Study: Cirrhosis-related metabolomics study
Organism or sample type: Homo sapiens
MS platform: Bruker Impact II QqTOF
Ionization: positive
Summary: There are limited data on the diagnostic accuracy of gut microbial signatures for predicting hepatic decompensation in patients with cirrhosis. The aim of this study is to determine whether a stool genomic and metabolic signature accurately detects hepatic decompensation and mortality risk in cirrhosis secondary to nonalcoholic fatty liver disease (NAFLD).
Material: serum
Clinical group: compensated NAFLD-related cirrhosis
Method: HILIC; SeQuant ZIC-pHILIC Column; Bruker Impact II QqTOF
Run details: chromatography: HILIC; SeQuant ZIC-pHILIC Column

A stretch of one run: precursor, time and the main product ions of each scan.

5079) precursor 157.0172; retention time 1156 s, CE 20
mz           Abundance
98.9752      1000

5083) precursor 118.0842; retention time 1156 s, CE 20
mz           Abundance
118.0863     1000

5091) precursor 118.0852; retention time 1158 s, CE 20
mz           Abundance
118.0855     1000

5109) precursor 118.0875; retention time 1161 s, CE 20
mz           Abundance
118.0865     1000

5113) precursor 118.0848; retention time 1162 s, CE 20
mz           Abundance
118.0859     1000

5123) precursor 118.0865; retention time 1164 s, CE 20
mz           Abundance
72.0812      303
118.0864     1000

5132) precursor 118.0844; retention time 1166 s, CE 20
mz           Abundance
118.0858     1000

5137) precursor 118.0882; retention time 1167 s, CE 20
mz           Abundance
118.0865     1000

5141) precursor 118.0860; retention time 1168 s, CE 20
mz           Abundance
118.0856     1000

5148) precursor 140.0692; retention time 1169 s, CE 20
mz           Abundance
83.0217      1000

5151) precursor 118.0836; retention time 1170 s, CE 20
mz           Abundance
118.0868     1000

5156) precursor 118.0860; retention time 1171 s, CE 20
mz           Abundance
118.0853     1000

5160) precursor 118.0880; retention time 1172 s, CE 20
mz           Abundance
118.0864     1000

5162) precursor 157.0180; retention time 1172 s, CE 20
mz           Abundance
98.9751      1000

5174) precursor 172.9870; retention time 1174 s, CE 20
mz           Abundance
118.0865     1000

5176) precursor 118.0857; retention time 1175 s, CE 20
mz           Abundance
118.0860     1000

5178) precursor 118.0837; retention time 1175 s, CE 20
mz           Abundance
118.0860     1000

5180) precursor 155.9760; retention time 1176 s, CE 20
mz           Abundance
98.9749      1000

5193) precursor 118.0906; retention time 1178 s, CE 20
mz           Abundance
118.0860     1000

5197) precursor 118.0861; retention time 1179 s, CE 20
mz           Abundance
118.0859     1000

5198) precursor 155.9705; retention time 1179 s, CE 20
mz           Abundance
98.9753      1000

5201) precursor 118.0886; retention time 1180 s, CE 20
mz           Abundance
118.0864     1000

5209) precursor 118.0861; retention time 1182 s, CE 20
mz           Abundance
118.0857     1000

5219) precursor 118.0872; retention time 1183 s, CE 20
mz           Abundance
118.0866     1000

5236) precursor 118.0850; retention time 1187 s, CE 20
mz           Abundance
118.0864     1000

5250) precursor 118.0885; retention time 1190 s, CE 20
mz           Abundance
118.0860     1000

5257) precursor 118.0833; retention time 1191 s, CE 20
mz           Abundance
118.0859     1000

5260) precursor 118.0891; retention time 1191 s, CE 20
mz           Abundance
72.0808      426
118.0861     1000

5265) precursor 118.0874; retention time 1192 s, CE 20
mz           Abundance
118.0857     1000

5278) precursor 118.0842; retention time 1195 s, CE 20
mz           Abundance
118.0857     1000

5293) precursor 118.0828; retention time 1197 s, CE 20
mz           Abundance
118.0862     1000

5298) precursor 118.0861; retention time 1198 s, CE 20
mz           Abundance
118.0875     1000

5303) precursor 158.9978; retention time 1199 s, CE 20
mz           Abundance
98.9747      1000

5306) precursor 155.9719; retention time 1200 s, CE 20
mz           Abundance
98.9747      1000

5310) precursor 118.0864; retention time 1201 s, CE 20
mz           Abundance
118.0861     1000

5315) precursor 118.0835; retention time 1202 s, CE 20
mz           Abundance
118.0863     1000

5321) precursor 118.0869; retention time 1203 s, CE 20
mz           Abundance
118.0862     1000

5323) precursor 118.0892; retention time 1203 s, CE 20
mz           Abundance
118.0866     1000

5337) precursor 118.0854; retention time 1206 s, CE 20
mz           Abundance
118.0862     1000

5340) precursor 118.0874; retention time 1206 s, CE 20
mz           Abundance
118.0856     1000

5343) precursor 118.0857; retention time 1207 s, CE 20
mz           Abundance
118.0865     1000

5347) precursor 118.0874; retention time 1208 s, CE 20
mz           Abundance
118.0867     1000

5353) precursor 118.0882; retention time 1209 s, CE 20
mz           Abundance
118.0862     1000

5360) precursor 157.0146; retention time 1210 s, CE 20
mz           Abundance
98.9748      1000
116.9856     534

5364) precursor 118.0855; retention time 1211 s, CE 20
mz           Abundance
118.0864     1000

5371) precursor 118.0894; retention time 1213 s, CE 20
mz           Abundance
118.0866     1000

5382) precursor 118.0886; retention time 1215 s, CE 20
mz           Abundance
118.0865     1000

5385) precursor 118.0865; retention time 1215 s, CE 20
mz           Abundance
118.0864     1000

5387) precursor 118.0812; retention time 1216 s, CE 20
mz           Abundance
118.0863     1000

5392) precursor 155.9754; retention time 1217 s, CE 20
mz           Abundance
98.9750      1000

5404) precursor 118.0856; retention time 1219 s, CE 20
mz           Abundance
118.0862     1000
